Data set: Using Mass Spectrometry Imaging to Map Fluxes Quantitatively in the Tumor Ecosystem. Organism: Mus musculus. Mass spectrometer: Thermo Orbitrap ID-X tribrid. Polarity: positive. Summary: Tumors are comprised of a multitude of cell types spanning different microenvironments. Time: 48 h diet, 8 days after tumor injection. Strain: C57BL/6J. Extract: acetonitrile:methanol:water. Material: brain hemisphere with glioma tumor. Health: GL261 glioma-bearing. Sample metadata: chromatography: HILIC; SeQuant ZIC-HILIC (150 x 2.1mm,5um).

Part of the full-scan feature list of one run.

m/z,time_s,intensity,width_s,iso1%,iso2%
226.082,203,2.6e4,17,12,-
242.158,203,1.4e4,53,-,-
132.056,203,1.2e4,11,-,-
220.142,203,6.6e3,13,-,-
362.121,203,6.3e3,7,-,-
335.006,203,4.6e3,19,-,-
208.071,203,4.2e3,11,-,-
132.065,203,3.9e3,45,-,-
112.076,203,3.2e3,27,-,-
120.080,205,5.5e4,10,-,-
130.159,205,2.7e4,68,-,-
333.335,205,2.7e4,49,-,-
187.108,205,2.4e4,11,-,-
138.091,205,1.6e4,9,-,-
114.091,205,9.9e3,15,-,-
93.045,205,8.0e3,15,-,-
89.060,205,6.6e3,17,-,-
139.061,205,6.2e3,8,-,-
173.092,205,3.6e3,17,-,-
103.131,205,3.0e3,17,-,-
211.069,206,6.9e4,13,9,-
133.064,206,1.3e4,15,-,-
522.597,206,1.1e4,36,-,-
123.100,206,7.7e3,13,-,-
172.116,206,7.0e3,19,-,-
234.177,206,7.0e3,29,-,-
310.140,206,5.7e3,11,-,-
294.154,206,3.3e3,21,-,-
120.079,208,7.6e4,8,-,-
138.047,208,4.6e4,10,-,-
141.066,208,1.3e4,19,-,-
90.091,208,1.1e4,45,-,-
129.066,208,9.6e3,13,-,-
171.076,208,8.2e3,17,-,-
190.090,208,8.0e3,10,-,-
211.066,208,6.9e3,11,-,-
318.191,208,4.2e3,21,-,-
116.143,210,1.3e4,21,-,-
130.048,210,1.2e4,13,-,-
95.060,210,8.0e3,13,-,-
